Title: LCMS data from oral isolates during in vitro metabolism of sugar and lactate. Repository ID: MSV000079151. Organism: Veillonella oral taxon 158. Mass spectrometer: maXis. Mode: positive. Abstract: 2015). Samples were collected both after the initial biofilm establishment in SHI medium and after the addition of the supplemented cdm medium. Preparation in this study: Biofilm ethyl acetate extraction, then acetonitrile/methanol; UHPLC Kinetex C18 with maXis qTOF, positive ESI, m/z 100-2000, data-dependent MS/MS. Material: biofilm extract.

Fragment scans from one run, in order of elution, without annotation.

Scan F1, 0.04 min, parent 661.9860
#Peak m/z	RelativeIntensity
659.979	100
549.228	13
512.207	10
389.772	9
462.814	9
540.680	9
658.448	8
621.065	8
613.796	7
646.638	7
660.240	7
521.449	6
652.603	6

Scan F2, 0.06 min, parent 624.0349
#Peak m/z	RelativeIntensity
622.029	100
540.004	10
455.986	5
393.968	5
413.975	4
477.988	4
558.014	4
475.995	3
415.973	3
331.954	2

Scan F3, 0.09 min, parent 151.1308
#Peak m/z	RelativeIntensity
135.104	100
134.095	31
136.105	12
151.131	12
120.079	9
128.016	5
122.100	5
110.975	4
121.083	4
110.007	3
93.071	3
116.931	3
132.000	3
107.076	3
109.083	3
148.111	2
104.003	2
119.070	2
93.048	2

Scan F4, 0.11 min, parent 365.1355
#Peak m/z	RelativeIntensity
365.133	100
324.948	16
217.891	15
192.874	14
308.085	13
262.924	13
131.003	12
244.986	12
323.944	12
285.185	12
341.237	12
110.977	12
337.209	12
267.094	11
286.875	11
295.942	11
323.228	11
325.220	11
345.241	11
342.897	10
331.014	9
229.912	8
258.186	8
353.911	7
359.254	7
279.164	7
310.914	7
210.917	7
289.978	5

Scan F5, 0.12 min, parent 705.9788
#Peak m/z	RelativeIntensity
644.009	100
645.013	47
705.980	15
686.042	10
413.796	10
656.768	10
602.023	10
450.176	10
498.983	10
494.937	10
230.905	9
389.764	9
582.002	9
357.944	9
646.030	9
579.948	9
643.948	8
623.041	8
689.999	8
187.005	8
648.745	8
500.696	8
534.901	8
598.703	8
572.043	7
617.099	7
654.485	7
529.955	7
622.028	7
411.908	7
655.983	7
458.981	6
654.302	6
644.079	6
681.187	5
543.126	5

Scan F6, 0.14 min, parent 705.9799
#Peak m/z	RelativeIntensity
644.004	100
645.016	45
646.013	16
602.013	14
371.052	13
438.214	13
502.818	13
606.344	13
703.980	12
333.953	12
582.016	12
186.945	11
580.409	11
452.989	11
705.980	11
365.122	10
580.951	10
581.886	10
596.932	10
642.197	10
308.934	9
645.848	9
499.824	9
625.751	9
365.149	8
477.998	8
512.229	8
611.436	8
622.038	8
677.986	8
533.153	7
685.969	7
480.953	6
542.982	6

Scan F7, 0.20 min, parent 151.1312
#Peak m/z	RelativeIntensity
135.104	100
134.096	42
151.129	17
136.107	13
120.079	10
110.008	3

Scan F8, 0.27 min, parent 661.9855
#Peak m/z	RelativeIntensity
659.983	100
661.979	12
363.982	7
479.963	6
570.517	6
361.776	6
134.999	6
420.887	6
466.980	6
480.757	5
458.772	5
565.915	5
346.993	5
528.893	5
284.889	5
266.876	4
406.930	4
419.190	4
393.853	4
112.897	4
322.838	4
499.735	4
565.697	4
613.706	4
157.044	4
368.858	4
567.787	4
360.819	4
477.955	4
495.783	4
288.117	4
304.890	4
418.783	4
426.774	4
465.798	4
544.792	4

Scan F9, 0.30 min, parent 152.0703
#Peak m/z	RelativeIntensity
150.127	100
135.103	63
134.096	22
136.107	11
120.078	5
106.065	5
120.020	3
102.055	3
139.076	3
128.025	3
138.092	3
134.057	3
148.145	3
98.973	3
124.958	3
119.017	3
137.107	3
130.962	2
135.004	2
118.064	2
142.999	2
150.175	2
94.076	2
132.003	2
97.054	2
150.077	2
107.072	2
122.096	2
150.006	2
82.030	2
105.067	2

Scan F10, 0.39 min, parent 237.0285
#Peak m/z	RelativeIntensity
235.117	100
110.071	28
128.984	14
162.099	11
173.010	11
219.015	8
237.029	8
165.005	8
191.020	7
100.990	7
173.993	6
117.966	6
183.012	6
138.068	6
93.046	6
111.075	6
206.098	6
98.993	6
150.973	5
168.979	5
185.904	5
136.058	5
189.961	5
143.004	5
166.058	5
172.046	5
146.955	5
158.995	5
160.986	5
213.169	5
136.934	5
161.988	5
220.132	5
123.057	5
178.982	5
182.049	5

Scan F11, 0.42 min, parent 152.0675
#Peak m/z	RelativeIntensity
150.127	100
135.103	60
134.096	20
136.108	9
150.074	6
110.010	5
132.001	5
91.056	3
119.015	3
130.978	3
107.066	3
125.040	3
110.972	3
92.950	2
120.081	2
108.017	2
126.084	2
116.929	2
108.086	2
148.118	2

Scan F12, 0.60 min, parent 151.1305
#Peak m/z	RelativeIntensity
135.103	100
134.096	43
151.129	19
136.106	13
120.078	9
110.974	6
123.125	3
105.057	3
132.000	3
98.981	3
137.109	3
116.050	3
134.120	3
106.064	3
110.060	3
134.939	3
138.019	3
112.002	2
107.086	2
108.927	2
107.071	2

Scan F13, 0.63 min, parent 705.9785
#Peak m/z	RelativeIntensity
644.010	100
705.972	34
645.012	21
491.410	15
365.141	14
643.483	13
404.917	12
497.987	12
600.813	12
540.008	12
657.947	11
646.025	11
549.946	11
648.739	11
557.932	11
318.852	10
562.011	10
583.015	10
634.388	10
436.990	10
632.144	10
472.834	9
685.966	9
541.003	9
582.003	9
622.020	9
432.897	9
570.944	8
640.649	8
568.830	7
602.031	7
536.319	7
528.765	7
644.231	7
659.964	5

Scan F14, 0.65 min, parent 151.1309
#Peak m/z	RelativeIntensity
135.103	100
134.096	50
151.132	17
136.106	15
120.080	11
136.932	6
137.055	6
134.980	5
105.031	5
117.065	5
136.876	5
119.074	5
108.079	5
132.080	5
122.094	5
110.979	4
121.091	4
137.039	4
113.959	4
132.005	4
149.118	3
91.054	3
122.017	3

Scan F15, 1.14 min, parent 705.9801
#Peak m/z	RelativeIntensity
644.010	100
705.973	33
645.014	22
602.014	21
431.329	15
538.010	15
514.980	15
486.463	13
421.867	13
537.038	13
533.778	12
561.989	12
604.017	12
520.927	11
683.058	11
639.984	11
354.934	11
415.960	10
393.971	10
521.972	10
646.885	10
685.968	10
342.197	9
288.972	9
368.067	9
427.428	9
593.271	9
643.069	9
476.989	9
310.212	9
646.000	8
413.954	8
657.972	8
665.955	8
434.924	7
667.419	7

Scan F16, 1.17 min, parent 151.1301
#Peak m/z	RelativeIntensity
135.104	100
134.095	27
151.131	24
136.107	15
132.003	13
135.077	9
126.013	7
105.037	7
106.063	7
131.909	7
120.077	6
122.096	6
110.979	6
128.981	5
93.069	5
124.014	5
116.938	5
134.943	4
146.994	4

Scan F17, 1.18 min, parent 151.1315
#Peak m/z	RelativeIntensity
135.104	100
120.079	36
134.097	34
136.106	28
151.131	26
137.114	10
139.997	8
132.004	7
121.027	7
128.986	6
110.974	6
106.070	6
101.955	6
121.076	6
125.058	6
112.960	6
130.025	5
134.976	5
110.006	5
119.071	5
105.994	5
134.943	5
148.113	3
136.948	3

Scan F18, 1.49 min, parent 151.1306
#Peak m/z	RelativeIntensity
135.103	100
134.095	52
151.130	23
136.106	16
120.080	16
132.005	11
149.060	7
134.125	7
130.962	6
146.026	6
93.059	5
132.937	5
138.019	5
128.013	5
72.922	4
134.874	3
133.930	3

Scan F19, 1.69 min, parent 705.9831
#Peak m/z	RelativeIntensity
644.007	100
645.017	30
705.974	18
685.948	12
602.008	11
273.951	11
517.114	10
603.054	10
282.212	10
594.886	10
392.933	9
555.575	9
686.010	8
227.993	8
433.891	8
492.805	7
392.010	7
571.962	7
331.839	6
632.845	6
194.997	6
539.916	6
639.969	6
389.925	6
555.964	6
585.039	6
660.000	6
685.057	6
690.019	6
559.899	5
150.128	5
583.803	5
337.099	5
366.957	5
459.855	5
582.006	5

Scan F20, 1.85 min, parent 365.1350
#Peak m/z	RelativeIntensity
365.135	100
317.082	17
335.092	16
117.088	15
192.946	14
253.947	13
281.176	13
242.082	12
300.003	12
292.865	11
326.956	11
222.857	11
247.966	11
276.855	11
302.967	11
327.219	11
331.031	11
124.996	10
218.988	10
337.092	10
210.851	10
288.918	10
299.197	10
325.116	10
240.243	10
363.081	9
345.072	9
282.995	9
344.096	9
314.849	8
208.111	8
290.917	7
357.225	7
328.354	7
193.026	7
243.098	7

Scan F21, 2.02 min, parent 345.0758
#Peak m/z	RelativeIntensity
317.080	100
345.076	42
335.092	41
299.073	26
300.093	16
280.109	15
145.060	15
291.073	15
163.076	15
340.069	15
128.043	14
211.036	14
250.924	14
320.072	14
343.214	14
134.105	14
256.064	14
276.057	14
135.124	14
241.005	14
337.113	13
167.047	13
202.998	13
343.107	13
105.035	12
164.081	12
331.058	12
266.070	12
297.049	12
310.016	12
338.994	12
247.052	12
288.130	11
249.099	11
284.105	11
328.379	11

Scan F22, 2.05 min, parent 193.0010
#Peak m/z	RelativeIntensity
177.054	100
168.048	53
107.046	33
146.055	30
159.043	30
145.042	20
147.025	20
150.044	19
183.044	18
128.986	17
132.041	16
178.055	15
164.074	15
176.040	15
148.121	15
180.057	13
128.038	13
136.007	13
168.101	13
131.001	12
158.033	12
100.993	11
122.986	11
131.049	11
167.972	11
95.049	11
152.968	10
174.998	10
124.006	9
147.001	8
148.979	8
177.789	6
137.048	6

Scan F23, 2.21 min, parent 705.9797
#Peak m/z	RelativeIntensity
644.009	100
705.975	32
645.010	21
540.022	12
619.979	12
473.380	12
497.979	12
644.140	12
329.979	11
455.963	11
559.282	11
623.016	11
558.026	11
295.094	11
458.001	10
376.971	10
412.881	10
513.951	10
515.183	10
589.883	10
204.971	10
381.350	10
647.012	10
490.955	9
621.000	8
691.992	8
490.872	8
646.003	8
430.920	8
611.219	8
668.901	8
416.464	8
435.983	8
699.999	8
633.135	7
663.964	7

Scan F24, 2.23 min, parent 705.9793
#Peak m/z	RelativeIntensity
644.007	100
645.011	25
602.028	16
275.991	14
599.926	14
705.976	13
622.036	11
300.906	10
582.045	10
612.958	10
669.004	10
346.926	10
629.980	9
317.145	9
570.930	9
410.943	9
483.890	8
451.930	8
507.909	8
619.132	7
521.990	7
582.011	7
685.984	7
348.990	7
583.962	7
643.908	7
311.946	6
481.656	6
635.878	6
490.925	6
619.979	6
646.020	6
431.830	6
645.555	5
509.175	5
666.983	5

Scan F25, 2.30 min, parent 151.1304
#Peak m/z	RelativeIntensity
135.103	100
151.129	41
134.097	23
115.056	11
132.001	9
132.946	8
105.035	8
105.069	8
122.093	8
107.086	8
116.057	8
146.997	8
134.939	8
136.108	8
136.139	7
104.054	7
55.067	7
135.042	7
135.064	6
122.056	6
144.953	5
114.998	4
142.013	4
120.079	4

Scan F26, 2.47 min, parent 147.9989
#Peak m/z	RelativeIntensity
135.103	100
134.095	53
142.025	16
115.053	15
124.018	14
98.963	14
132.003	13
120.086	13
138.038	13
106.006	11
133.960	11
110.972	10
146.079	9
113.963	9
119.067	9
105.063	9

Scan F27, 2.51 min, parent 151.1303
#Peak m/z	RelativeIntensity
135.104	100
134.095	26
151.130	24
136.108	19
120.078	12
91.055	8
110.004	7
103.056	7
111.010	6
128.965	6
146.995	6
106.061	6
107.070	6
132.010	6
139.067	5
126.998	5
105.008	5
137.065	3
120.962	3

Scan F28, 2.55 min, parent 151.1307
#Peak m/z	RelativeIntensity
135.104	100
134.096	27
151.130	13
136.105	11
110.979	9
120.078	8
120.029	6
137.107	6
139.069	5
118.917	5
122.092	5
133.004	5
132.004	4
109.069	4
133.031	4
134.941	4
149.004	4
128.981	4
149.055	4
131.049	4

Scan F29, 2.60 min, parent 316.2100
#Peak m/z	RelativeIntensity
316.212	100
102.091	25
123.114	12
246.087	10
285.135	9
244.930	9
246.949	8
137.069	8
271.923	8
201.883	8
270.039	7
181.017	7
226.949	7
232.050	6
293.121	5
295.165	5
314.225	5
271.971	3

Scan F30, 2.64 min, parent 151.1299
#Peak m/z	RelativeIntensity
135.103	100
134.095	34
151.131	23
120.081	12
136.107	11
100.041	5
105.067	4
103.058	4
112.988	4
128.017	4
122.097	4
110.010	4
120.062	4
149.116	4
106.059	4
118.965	3
135.006	3
133.004	3
110.972	3
111.968	3
132.002	3
140.061	3
93.069	3
134.925	3
